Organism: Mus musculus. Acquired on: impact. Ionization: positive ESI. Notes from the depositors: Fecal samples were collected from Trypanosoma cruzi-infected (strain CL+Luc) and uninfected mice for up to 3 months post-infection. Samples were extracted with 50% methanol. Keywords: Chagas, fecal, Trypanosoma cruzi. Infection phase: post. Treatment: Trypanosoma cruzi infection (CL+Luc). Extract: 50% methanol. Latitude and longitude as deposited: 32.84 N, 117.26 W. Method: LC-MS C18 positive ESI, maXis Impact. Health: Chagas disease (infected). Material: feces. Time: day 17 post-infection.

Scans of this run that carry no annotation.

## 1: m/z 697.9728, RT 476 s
694.9672 (38), 694.4663 (100), 681.4066 (18), 623.3570 (15), 507.2777 (13), 333.1552 (20), 331.2177 (13), 233.1789 (14), 215.1481 (12), 175.1376 (28), 157.1275 (13), 157.1073 (14), 117.0954 (38), 108.0904 (16)

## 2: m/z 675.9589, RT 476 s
672.9481 (67), 672.4519 (97), 649.9346 (40), 649.4405 (37), 637.3818 (41), 405.2095 (44), 347.1743 (35), 313.2020 (42), 233.1773 (43), 175.1368 (88), 157.1077 (35), 131.0744 (39), 117.0959 (100), 103.0423 (38)

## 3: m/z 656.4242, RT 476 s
656.4237 (100), 651.4037 (2), 627.9230 (1), 627.4237 (2), 593.3565 (2), 477.2753 (2), 419.2279 (2), 389.2544 (2), 361.1836 (2), 313.2040 (1), 233.1799 (2), 175.1357 (2), 157.1259 (1), 117.0950 (4)

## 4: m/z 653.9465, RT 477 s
652.3923 (35), 651.3975 (38), 650.4305 (50), 627.4167 (36), 535.3135 (32), 477.2718 (37), 389.2569 (33), 361.1892 (40), 233.1814 (32), 205.1107 (31), 175.1377 (91), 117.0954 (100), 103.0423 (35), 87.0490 (33)

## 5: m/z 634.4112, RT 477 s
634.4111 (100), 632.4190 (1), 631.3965 (1), 605.4084 (2), 598.3993 (2), 549.3269 (1), 433.2398 (1), 389.2529 (1), 375.2028 (2), 313.1976 (1), 175.1380 (3), 131.0739 (1), 117.0956 (4), 103.0429 (2)

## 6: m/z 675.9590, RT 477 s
673.4518 (38), 672.9478 (31), 672.4488 (100), 649.9483 (19), 579.3370 (19), 521.2975 (28), 405.2109 (23), 371.2474 (18), 347.1679 (20), 313.2039 (19), 175.1361 (54), 157.1084 (26), 117.0944 (82), 103.0436 (36)

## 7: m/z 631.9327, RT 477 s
630.3767 (40), 607.3653 (34), 605.9151 (42), 605.4073 (62), 549.3247 (44), 491.2892 (28), 433.2397 (36), 389.2539 (25), 375.2025 (51), 233.1771 (56), 175.1369 (61), 117.0953 (100), 108.0919 (27), 103.0440 (40)

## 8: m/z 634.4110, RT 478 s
634.4123 (100), 607.3685 (1), 605.9111 (2), 605.4052 (2), 549.3252 (2), 491.2827 (2), 433.2407 (2), 375.2006 (2), 313.2033 (1), 233.1797 (1), 175.1380 (2), 157.1231 (1), 117.0949 (5), 103.0425 (1)

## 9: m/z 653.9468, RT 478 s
652.3975 (36), 651.3989 (64), 650.9294 (35), 650.4368 (91), 627.4203 (66), 593.3549 (35), 477.2692 (43), 419.2306 (35), 389.2525 (34), 233.1791 (57), 175.1363 (89), 117.0948 (100), 115.0801 (32), 103.0431 (33)

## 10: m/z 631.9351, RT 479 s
628.4252 (37), 607.3738 (56), 605.9131 (57), 605.4077 (77), 549.3232 (59), 491.2879 (37), 433.2389 (51), 389.2503 (39), 375.2059 (36), 233.1797 (42), 175.1370 (86), 117.0950 (100), 103.0429 (48), 99.0841 (34)

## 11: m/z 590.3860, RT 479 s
590.3832 (100), 587.4011 (4), 555.8766 (2), 555.3801 (10), 554.8765 (26), 554.3746 (45), 505.3345 (2), 447.2945 (3), 331.2133 (2), 255.1600 (2), 175.1382 (3), 131.0736 (8), 117.0953 (3), 95.0916 (2)

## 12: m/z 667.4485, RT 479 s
665.4942 (48), 665.4114 (66), 664.9171 (71), 664.4194 (100), 663.9285 (53), 634.9129 (42), 634.4140 (52), 391.2307 (34), 233.1794 (46), 175.1380 (37), 131.0736 (43), 117.0944 (67), 115.0788 (31), 99.0840 (29)

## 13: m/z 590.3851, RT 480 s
590.3843 (100), 587.3925 (2), 563.3681 (2), 555.8832 (3), 555.3792 (13), 554.8776 (24), 554.3743 (47), 505.3413 (3), 447.3037 (3), 389.2528 (3), 175.1374 (5), 157.1078 (2), 131.0742 (6), 117.0944 (3)

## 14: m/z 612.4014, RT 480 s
612.3983 (100), 592.0452 (2), 583.8956 (2), 583.4009 (4), 505.3022 (2), 389.2155 (2), 175.1376 (4), 159.1431 (1), 131.0743 (4), 117.0950 (3), 115.0789 (2), 108.0908 (1), 99.0845 (2), 87.0481 (2)

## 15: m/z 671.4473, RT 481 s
671.4451 (100), 669.4188 (4), 668.9161 (4), 667.9147 (12), 634.9167 (13), 634.4131 (15), 623.4036 (3), 579.3441 (3), 389.2524 (4), 233.1793 (5), 175.1377 (10), 133.0895 (6), 131.0746 (16), 117.0949 (11)

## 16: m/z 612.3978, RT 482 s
612.3973 (100), 584.3962 (2), 583.8994 (3), 583.3918 (3), 576.3842 (1), 505.2975 (2), 389.2172 (2), 313.2020 (1), 233.1778 (1), 175.1372 (3), 131.0739 (2), 117.0955 (6), 99.0842 (1), 87.0482 (2)

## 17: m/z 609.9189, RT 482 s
606.7180 (42), 606.4069 (47), 584.3992 (38), 583.8962 (100), 583.3903 (97), 563.3415 (49), 505.2961 (45), 447.2592 (34), 389.2132 (45), 331.1754 (41), 233.1758 (34), 175.1370 (85), 157.1252 (41), 117.0962 (81)

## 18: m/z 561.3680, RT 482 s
561.3641 (100), 559.3853 (68), 526.8532 (6), 526.3658 (7), 525.8550 (30), 525.3557 (46), 397.2384 (5), 331.2214 (5), 313.1977 (5), 175.1390 (5), 157.1255 (5), 117.0949 (6), 115.0804 (5), 99.0852 (5)

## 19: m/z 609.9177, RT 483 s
606.9089 (28), 606.4091 (42), 584.3919 (28), 583.8993 (56), 583.3969 (100), 505.2985 (31), 447.3019 (25), 447.2562 (50), 389.2510 (50), 389.2147 (43), 233.1758 (26), 175.1344 (40), 117.0945 (76), 117.0588 (29)

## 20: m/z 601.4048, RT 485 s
599.4262 (14), 598.3727 (11), 563.3384 (9), 505.3020 (12), 447.2564 (19), 389.2173 (18), 338.2109 (18), 337.2066 (100), 325.2135 (18), 319.1959 (16), 175.1348 (8), 157.1264 (10), 117.0959 (19), 108.0883 (8)

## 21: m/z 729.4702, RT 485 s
729.4703 (100), 623.3582 (2), 565.3157 (2), 505.3374 (2), 447.2892 (2), 389.2502 (2), 371.2412 (2), 333.1566 (2), 233.1773 (3), 215.1492 (2), 186.1273 (3), 175.1354 (7), 117.0948 (6), 115.0790 (2)

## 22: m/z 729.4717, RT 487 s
729.4712 (100), 681.4045 (3), 623.3641 (2), 565.3253 (2), 447.2928 (2), 391.1944 (2), 333.1483 (2), 233.1799 (3), 186.1279 (3), 175.1369 (4), 157.1237 (2), 157.1090 (2), 117.0949 (8), 87.0486 (2)

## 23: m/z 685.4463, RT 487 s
685.4448 (100), 656.4460 (2), 651.3932 (2), 593.3495 (2), 535.3090 (2), 419.2281 (2), 389.2518 (2), 255.1596 (2), 233.1770 (2), 186.1262 (2), 175.1367 (4), 131.0718 (2), 117.0946 (6), 87.0483 (1)

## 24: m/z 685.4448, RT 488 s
685.4449 (100), 651.3923 (2), 593.3532 (2), 535.3128 (2), 477.2692 (1), 447.2949 (1), 419.2270 (2), 389.2529 (2), 313.1992 (1), 233.1795 (2), 175.1369 (5), 157.1263 (1), 117.0942 (4), 103.0434 (2)

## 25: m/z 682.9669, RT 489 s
679.4433 (33), 656.4474 (26), 593.3495 (26), 535.3080 (27), 477.2675 (26), 419.2270 (26), 389.2561 (29), 361.1855 (26), 233.1789 (38), 175.1356 (46), 157.1259 (33), 157.1070 (26), 117.0954 (100), 99.0851 (27)

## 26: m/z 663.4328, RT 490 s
663.4316 (100), 661.4614 (1), 634.4310 (2), 549.3291 (2), 491.2831 (2), 447.2939 (2), 433.2424 (2), 389.2490 (2), 375.2029 (1), 233.1788 (2), 175.1365 (3), 157.1049 (1), 117.0950 (3), 99.0845 (1)

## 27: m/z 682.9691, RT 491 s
679.9545 (26), 679.4562 (100), 656.4419 (26), 593.3573 (28), 535.3088 (38), 477.2648 (25), 419.2288 (47), 389.2496 (25), 361.1841 (28), 233.1767 (32), 175.1370 (76), 157.1252 (25), 117.0952 (82), 103.0429 (30)

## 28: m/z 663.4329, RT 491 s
663.4318 (100), 661.4641 (2), 634.9323 (1), 634.4296 (3), 607.3623 (2), 549.3218 (2), 491.2844 (2), 433.2418 (2), 389.2528 (2), 375.2014 (1), 175.1361 (2), 117.0958 (4), 115.0794 (1), 103.0428 (2)

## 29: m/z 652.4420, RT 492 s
650.4255 (22), 649.4111 (32), 648.9121 (22), 619.4063 (23), 607.3706 (20), 549.3279 (25), 375.1999 (20), 338.2782 (20), 337.2734 (100), 175.1375 (24), 117.0952 (19), 115.0791 (21), 103.0443 (20), 99.0862 (22)

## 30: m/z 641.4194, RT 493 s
641.4185 (100), 621.3835 (3), 612.9137 (2), 612.4117 (4), 505.3086 (3), 447.2910 (3), 447.2579 (3), 389.2489 (2), 389.2150 (3), 371.2414 (2), 331.2106 (2), 175.1365 (3), 117.0949 (6), 117.0601 (3)

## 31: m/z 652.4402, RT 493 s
650.4018 (21), 649.9215 (16), 649.4105 (49), 648.9160 (39), 607.3725 (23), 583.3962 (13), 491.2904 (19), 433.2419 (29), 375.2024 (16), 338.2729 (21), 337.2749 (100), 175.1348 (20), 117.0962 (34), 99.0845 (15)

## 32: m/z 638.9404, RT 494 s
635.7299 (39), 635.4108 (25), 621.3802 (25), 612.9169 (49), 612.4169 (74), 563.3440 (30), 505.3029 (40), 447.2665 (55), 389.2517 (44), 389.2177 (53), 233.1788 (46), 175.1373 (100), 117.0945 (93), 117.0574 (35)

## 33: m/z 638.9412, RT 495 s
635.9333 (33), 635.7363 (39), 635.4258 (39), 612.9199 (54), 612.4106 (61), 563.3411 (41), 505.3041 (45), 447.2964 (32), 447.2595 (42), 389.2522 (35), 389.2168 (35), 175.1364 (82), 117.0950 (100), 117.0588 (44)

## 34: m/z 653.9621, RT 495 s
652.4081 (100), 651.4083 (20), 650.4072 (21), 549.3354 (16), 477.3080 (18), 375.1980 (15), 338.2760 (22), 337.2751 (59), 313.2023 (14), 175.1377 (16), 161.0838 (15), 157.1280 (14), 117.0941 (32), 103.0444 (28)

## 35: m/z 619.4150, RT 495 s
619.4086 (100), 617.4427 (18), 616.3942 (10), 616.0585 (8), 584.4025 (11), 583.8970 (19), 583.3896 (35), 337.2360 (8), 157.1258 (8), 137.1118 (8), 131.0752 (16), 117.0953 (11), 115.0780 (7), 87.0482 (8)

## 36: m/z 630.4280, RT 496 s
627.8944 (37), 627.3976 (70), 626.8919 (50), 563.3377 (68), 505.2958 (76), 447.2585 (100), 389.2193 (58), 297.2808 (39), 175.1368 (63), 157.1255 (42), 117.0951 (83), 117.0586 (42), 115.0780 (44), 99.0847 (43)

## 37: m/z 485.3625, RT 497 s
485.3626 (100), 483.3826 (20)

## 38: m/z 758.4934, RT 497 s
758.4922 (100), 739.4375 (2), 623.3668 (2), 565.3209 (3), 447.2958 (3), 233.1778 (4), 186.1288 (3), 175.1351 (5), 157.1254 (3), 157.1079 (2), 117.0958 (6), 103.0430 (2), 99.0845 (2), 87.0503 (3)

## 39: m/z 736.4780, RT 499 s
736.4788 (100), 695.4189 (2), 637.3830 (2), 521.2973 (2), 463.2510 (2), 447.2921 (3), 405.2116 (2), 389.2519 (2), 186.1273 (2), 175.1371 (6), 157.1270 (3), 157.1070 (3), 117.0950 (6), 99.0844 (2)

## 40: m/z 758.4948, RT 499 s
758.4936 (100), 739.4442 (3), 681.4019 (3), 623.3654 (3), 505.3361 (2), 447.2925 (3), 389.2534 (4), 333.1547 (3), 186.1280 (4), 175.1366 (7), 157.1086 (3), 117.0956 (5), 115.0793 (3), 87.0484 (2)

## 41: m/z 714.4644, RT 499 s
714.4653 (100), 709.4316 (3), 685.4615 (2), 651.3902 (2), 593.3536 (2), 477.2696 (2), 447.2927 (2), 419.2229 (2), 389.2513 (2), 361.1868 (2), 233.1774 (2), 175.1366 (4), 157.1075 (2), 117.0946 (4)

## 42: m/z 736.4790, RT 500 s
736.4784 (100), 695.4189 (3), 637.3764 (4), 579.3350 (3), 505.3376 (2), 463.2548 (2), 447.2948 (3), 405.2130 (2), 389.2531 (3), 233.1773 (3), 186.1278 (3), 175.1360 (5), 157.1265 (2), 117.0941 (6)

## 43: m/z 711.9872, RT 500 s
709.4369 (43), 708.4672 (35), 447.2916 (29), 419.2216 (36), 389.2519 (44), 313.2023 (28), 233.1792 (32), 186.1275 (49), 175.1356 (57), 157.1259 (45), 157.1068 (30), 117.0952 (100), 103.0419 (36), 99.0839 (35)

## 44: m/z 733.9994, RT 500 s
730.9878 (51), 730.4866 (75), 695.4212 (34), 389.2528 (35), 331.2095 (34), 233.1763 (49), 186.1274 (62), 175.1369 (90), 157.1272 (45), 117.0948 (100), 115.0786 (36), 103.0413 (37), 99.0842 (35), 87.0472 (32)

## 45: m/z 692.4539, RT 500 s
692.4517 (100), 689.4400 (2), 607.3690 (3), 549.3251 (2), 491.2856 (2), 447.2926 (2), 389.2529 (2), 375.2000 (2), 233.1790 (3), 175.1373 (2), 157.1226 (2), 117.0943 (5), 108.0903 (2), 99.0839 (2)

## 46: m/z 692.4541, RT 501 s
692.4526 (100), 665.4078 (2), 663.4520 (2), 607.3690 (2), 447.2954 (2), 433.2437 (4), 389.2527 (2), 375.2015 (2), 233.1783 (2), 175.1353 (3), 157.1080 (2), 117.0947 (5), 103.0437 (2), 87.0483 (2)

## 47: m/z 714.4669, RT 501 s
714.4664 (100), 709.4404 (2), 651.3946 (3), 593.3542 (2), 477.2675 (2), 447.2948 (2), 419.2257 (2), 389.2510 (2), 361.1877 (2), 313.2011 (2), 175.1369 (4), 157.1070 (2), 117.0946 (6), 103.0438 (2)

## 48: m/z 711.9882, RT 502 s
709.4453 (56), 709.1279 (30), 708.9797 (40), 708.4758 (52), 651.3885 (47), 593.3522 (33), 535.3074 (32), 447.2978 (35), 419.2253 (39), 389.2516 (55), 233.1788 (44), 175.1371 (79), 157.1240 (35), 117.0949 (100)

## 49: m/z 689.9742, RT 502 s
686.4622 (49), 665.4048 (34), 607.3596 (39), 505.3346 (34), 491.2786 (35), 447.2881 (34), 433.2448 (38), 389.2512 (45), 331.2099 (32), 233.1774 (45), 186.1282 (38), 175.1366 (81), 117.0950 (100), 103.0417 (43)

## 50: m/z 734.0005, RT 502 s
731.4901 (17), 730.9973 (49), 730.4915 (100), 729.9875 (25), 695.4206 (11), 637.3760 (12), 463.2551 (11), 389.2523 (13), 233.1761 (10), 175.1366 (23), 157.1255 (15), 117.0947 (28), 103.0431 (11), 87.0485 (10)

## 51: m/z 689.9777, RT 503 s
686.4636 (37), 665.4102 (32), 663.4501 (31), 607.3696 (31), 549.3320 (30), 491.2804 (35), 447.2973 (29), 433.2419 (34), 375.2001 (30), 233.1783 (36), 186.1275 (28), 175.1373 (65), 157.1256 (36), 117.0951 (100)

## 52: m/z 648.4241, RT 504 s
648.4271 (100), 646.4234 (6), 646.0909 (8), 645.7520 (22), 645.4747 (9), 645.4203 (18), 613.4226 (11), 612.9167 (24), 612.4150 (34), 586.3937 (5), 403.2356 (4), 175.1365 (10), 131.0740 (7), 117.0950 (6)

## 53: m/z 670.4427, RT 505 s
670.4406 (100), 641.9379 (2), 641.4381 (3), 621.3890 (2), 563.3363 (2), 505.3044 (2), 447.2578 (2), 389.2483 (3), 389.2174 (3), 233.1768 (2), 175.1367 (5), 157.1270 (2), 117.0945 (5), 117.0591 (2)

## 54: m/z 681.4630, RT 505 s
679.7759 (85), 679.4424 (100), 678.9294 (15), 678.4301 (37), 677.9347 (19), 607.3750 (15), 549.3234 (12), 375.1961 (14), 175.1364 (18), 157.1241 (17), 117.0955 (37), 115.0796 (12), 103.0423 (17), 99.0858 (13)

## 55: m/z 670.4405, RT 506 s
670.4405 (100), 641.9393 (3), 641.4412 (3), 621.3817 (3), 563.3456 (2), 505.3029 (3), 447.2585 (3), 389.2527 (2), 389.2188 (2), 233.1783 (2), 175.1368 (3), 157.1237 (1), 117.0948 (5), 117.0588 (2)

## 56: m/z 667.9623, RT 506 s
665.7723 (43), 665.4370 (48), 665.1005 (81), 664.7657 (100), 664.4568 (37), 641.4395 (54), 563.3433 (39), 505.3027 (41), 447.2929 (35), 447.2584 (58), 233.1789 (41), 175.1357 (72), 117.0949 (88), 117.0602 (39)

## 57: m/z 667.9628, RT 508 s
665.7693 (36), 665.4337 (72), 665.0986 (100), 664.7656 (86), 664.4525 (35), 641.4401 (39), 505.3011 (28), 447.2928 (32), 447.2560 (44), 389.2497 (27), 389.2185 (30), 175.1371 (40), 117.0949 (53), 117.0588 (27)

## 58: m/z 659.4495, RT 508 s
656.4249 (76), 621.3802 (69), 563.3387 (47), 505.3093 (59), 447.2585 (80), 389.2594 (48), 389.2161 (60), 175.1362 (77), 175.0999 (41), 157.1272 (49), 133.0900 (45), 117.0948 (100), 117.0599 (84), 115.0799 (62)

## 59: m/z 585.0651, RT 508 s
583.3940 (73), 582.3829 (44), 582.0334 (38), 581.7056 (45), 563.3754 (54), 553.3259 (55), 505.3345 (45), 491.3142 (40), 389.2510 (100), 375.2255 (42), 313.2030 (69), 175.1390 (43), 157.1295 (53), 117.0956 (96)

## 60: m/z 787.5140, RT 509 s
787.5143 (100), 739.4459 (4), 681.4079 (3), 623.3635 (3), 447.2955 (3), 389.2506 (4), 233.1775 (2), 186.1273 (3), 175.1357 (7), 157.1083 (5), 117.0953 (6), 103.0436 (2), 99.0845 (4), 87.0477 (3)

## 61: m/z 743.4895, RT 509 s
743.4877 (100), 709.4343 (2), 593.3511 (2), 535.3096 (3), 477.2656 (3), 447.2958 (3), 419.2249 (2), 389.2517 (3), 233.1773 (3), 186.1282 (3), 175.1376 (4), 157.1269 (3), 157.1063 (2), 117.0951 (8)

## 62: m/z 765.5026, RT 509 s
765.5003 (100), 753.4641 (2), 695.4207 (2), 579.3334 (2), 447.2954 (3), 405.2156 (2), 389.2545 (3), 233.1790 (3), 186.1285 (5), 175.1363 (4), 157.1088 (2), 117.0949 (6), 103.0416 (2), 99.0853 (3)

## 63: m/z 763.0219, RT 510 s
760.0096 (37), 759.5176 (41), 753.4604 (33), 695.4251 (44), 637.3802 (30), 579.3450 (31), 463.2531 (35), 447.2949 (46), 389.2552 (34), 233.1787 (58), 186.1280 (45), 175.1373 (62), 157.1269 (41), 117.0943 (100)

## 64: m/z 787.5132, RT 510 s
787.5145 (100), 739.4442 (3), 681.4034 (4), 623.3696 (3), 505.3363 (3), 447.2925 (3), 389.2505 (4), 233.1766 (3), 186.1286 (3), 175.1372 (6), 157.1241 (3), 157.1082 (3), 117.0950 (9), 99.0839 (4)

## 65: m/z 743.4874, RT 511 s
743.4883 (100), 709.4323 (2), 651.3975 (2), 593.3536 (2), 535.3102 (2), 447.2945 (3), 419.2275 (2), 389.2541 (3), 361.1887 (2), 313.2016 (2), 186.1277 (3), 175.1380 (4), 157.1260 (3), 117.0955 (6)

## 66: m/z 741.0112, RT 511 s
737.4870 (53), 709.4380 (49), 651.3903 (36), 593.3548 (43), 535.3202 (36), 447.2929 (44), 419.2286 (37), 389.2541 (67), 233.1772 (41), 175.1364 (79), 157.1275 (43), 157.1087 (38), 117.0946 (100), 103.0424 (45)

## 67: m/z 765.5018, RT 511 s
765.5005 (100), 753.4663 (3), 695.4202 (2), 637.3770 (2), 579.3375 (2), 463.2549 (3), 447.2943 (3), 389.2568 (3), 233.1762 (3), 186.1273 (3), 175.1366 (5), 157.1080 (3), 117.0948 (5), 87.0487 (2)

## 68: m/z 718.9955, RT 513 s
665.4047 (44), 607.3693 (37), 491.2922 (39), 447.2930 (44), 433.2417 (38), 389.2518 (38), 375.2017 (33), 233.1763 (50), 186.1291 (30), 175.1360 (100), 157.1253 (34), 157.1059 (32), 117.0947 (88), 99.0851 (33)

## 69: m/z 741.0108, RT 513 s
738.0034 (31), 737.4982 (100), 709.4310 (31), 651.3907 (31), 593.3535 (35), 535.3091 (29), 447.2950 (37), 419.2299 (33), 389.2551 (33), 313.2005 (27), 233.1777 (29), 175.1359 (92), 157.1098 (28), 117.0955 (99)

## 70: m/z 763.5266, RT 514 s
760.5171 (48), 760.0173 (100), 759.5139 (53), 579.3332 (21), 405.2125 (21), 389.2555 (22), 347.1711 (23), 233.1761 (22), 175.1355 (51), 157.1264 (26), 131.0743 (21), 117.0946 (57), 115.0800 (22), 99.0841 (28)

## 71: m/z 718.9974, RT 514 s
715.4801 (44), 665.4156 (40), 607.3717 (46), 549.3237 (40), 491.2897 (37), 447.2928 (36), 433.2440 (35), 389.2559 (50), 233.1790 (39), 186.1273 (35), 175.1384 (62), 157.1245 (49), 117.0953 (100), 103.0439 (34)

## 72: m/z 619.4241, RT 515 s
563.3810 (25), 539.3101 (21), 505.3363 (34), 481.2660 (21), 447.2905 (29), 389.2502 (44), 331.2110 (21), 313.2006 (26), 233.1771 (25), 175.1367 (72), 157.1277 (26), 133.0914 (26), 117.0957 (100), 89.0636 (28)

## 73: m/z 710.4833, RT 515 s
708.4517 (39), 707.9760 (82), 707.4706 (100), 706.9470 (24), 665.4107 (33), 607.3668 (26), 433.2462 (32), 313.2014 (25), 233.1786 (29), 175.1367 (64), 157.1259 (32), 117.0955 (85), 115.0797 (29), 103.0418 (34)

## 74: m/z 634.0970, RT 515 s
621.4189 (50), 563.3787 (51), 506.3412 (28), 505.3346 (92), 448.2915 (32), 447.2921 (100), 389.2531 (87), 331.2128 (35), 313.2028 (40), 233.1779 (34), 175.1371 (57), 157.1248 (30), 133.0891 (29), 117.0950 (85)

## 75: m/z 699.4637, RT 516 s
699.4597 (100), 697.4185 (3), 670.4600 (2), 563.3452 (2), 505.3005 (3), 447.2617 (3), 389.2528 (3), 389.2153 (2), 233.1787 (3), 175.1367 (4), 133.0891 (3), 117.0947 (7), 99.0849 (3), 87.0477 (3)

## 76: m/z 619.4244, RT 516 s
616.3779 (35), 597.3478 (35), 571.8601 (29), 539.3048 (30), 505.3330 (47), 481.2612 (36), 447.2953 (73), 389.2504 (65), 313.2006 (38), 233.1811 (29), 175.1375 (66), 117.0943 (100), 115.0789 (38), 99.0855 (33)

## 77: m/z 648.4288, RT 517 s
648.4286 (100), 645.7509 (8), 645.4117 (24), 645.0782 (20), 644.7369 (8), 613.4227 (8), 612.9196 (24), 612.4199 (24), 447.2952 (8), 389.2559 (9), 175.1375 (8), 157.1250 (5), 117.0953 (12), 99.0846 (6)

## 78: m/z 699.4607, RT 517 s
699.4608 (100), 670.9689 (2), 670.4579 (4), 621.3845 (3), 563.3470 (2), 505.3054 (3), 447.2949 (2), 447.2560 (2), 389.2527 (5), 389.2192 (2), 233.1772 (2), 175.1373 (4), 117.0950 (5), 117.0584 (2)

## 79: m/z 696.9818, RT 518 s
693.4637 (44), 670.4572 (55), 563.3433 (56), 505.3001 (50), 447.2903 (50), 447.2644 (39), 389.2541 (39), 389.2164 (48), 233.1789 (40), 186.1275 (33), 175.1359 (85), 157.1088 (37), 117.0955 (100), 117.0574 (41)

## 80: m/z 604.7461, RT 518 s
563.3712 (26), 553.3226 (35), 549.3485 (34), 505.3352 (41), 491.3093 (31), 447.2942 (89), 437.2346 (34), 433.2601 (35), 389.2545 (70), 331.2102 (34), 313.2012 (26), 175.1361 (29), 133.0910 (29), 117.0952 (100)

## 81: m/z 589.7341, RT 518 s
586.7042 (52), 567.3345 (65), 563.3812 (51), 505.3337 (59), 447.2924 (82), 393.2100 (50), 389.2532 (86), 371.2376 (44), 331.2113 (53), 313.2016 (46), 177.1178 (51), 175.1364 (76), 133.0895 (54), 117.0943 (100)

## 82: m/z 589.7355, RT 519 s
586.7066 (40), 563.3714 (50), 509.2974 (32), 505.3355 (45), 498.3107 (31), 451.2542 (35), 447.2947 (82), 440.2704 (28), 393.2122 (58), 389.2529 (100), 331.2143 (33), 313.2014 (46), 175.1353 (65), 117.0948 (88)

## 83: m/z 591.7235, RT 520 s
591.7218 (100), 589.7138 (5), 567.3372 (8), 563.3785 (5), 505.3369 (7), 469.2908 (4), 448.2997 (5), 447.2914 (11), 440.2692 (5), 393.2124 (6), 389.2545 (9), 331.2170 (9), 233.1793 (4), 117.0949 (8)

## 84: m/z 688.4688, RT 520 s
685.9585 (28), 685.4538 (75), 685.1167 (92), 684.9585 (28), 684.7883 (68), 679.4250 (29), 563.3390 (35), 505.3348 (38), 505.2966 (45), 389.2216 (42), 233.1788 (32), 175.1369 (58), 157.1260 (30), 117.0948 (100)

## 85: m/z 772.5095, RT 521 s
772.5086 (100), 767.4852 (3), 709.4413 (3), 651.3961 (3), 593.3521 (3), 535.3088 (3), 447.2931 (4), 419.2286 (2), 389.2537 (3), 233.1776 (3), 175.1374 (5), 157.1080 (3), 117.0950 (7), 103.0441 (3)

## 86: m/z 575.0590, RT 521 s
572.3731 (30), 572.0372 (30), 563.3790 (48), 506.3427 (28), 505.3243 (57), 448.2993 (29), 447.2930 (65), 407.2265 (28), 389.2474 (100), 371.2447 (37), 349.1829 (51), 175.1368 (47), 133.0909 (31), 117.0943 (75)

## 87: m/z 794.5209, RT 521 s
794.5210 (100), 753.4576 (3), 695.4172 (2), 637.3765 (4), 521.2933 (3), 447.2964 (4), 389.2538 (4), 313.2008 (3), 233.1783 (3), 186.1291 (3), 175.1367 (5), 157.1260 (3), 157.1076 (3), 117.0954 (6)

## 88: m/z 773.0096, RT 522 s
773.0088 (100), 767.4791 (3), 709.4335 (3), 651.3965 (3), 593.3532 (3), 535.3074 (3), 505.3369 (3), 447.2930 (3), 389.2530 (5), 186.1267 (3), 175.1367 (6), 117.0941 (6), 115.0793 (3), 99.0839 (4)

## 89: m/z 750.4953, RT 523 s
750.4941 (100), 748.4838 (3), 748.1581 (5), 747.8163 (7), 747.4816 (8), 665.4130 (3), 607.3633 (3), 549.3254 (3), 447.2927 (3), 389.2527 (4), 175.1361 (5), 157.1084 (2), 117.0946 (5), 99.0850 (2)

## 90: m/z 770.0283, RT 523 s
767.4752 (46), 766.5139 (33), 709.4349 (35), 651.3958 (28), 505.3300 (33), 447.2952 (40), 389.2516 (35), 233.1786 (33), 186.1280 (40), 175.1368 (80), 157.1266 (45), 157.1077 (28), 117.0950 (100), 115.0798 (30)

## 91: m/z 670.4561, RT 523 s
670.4562 (100), 668.0738 (3), 667.7297 (2), 621.4208 (4), 563.3751 (3), 506.3344 (2), 505.3360 (6), 447.2945 (8), 389.2528 (6), 313.1996 (2), 186.1239 (2), 175.1365 (5), 157.1077 (3), 117.0946 (7)
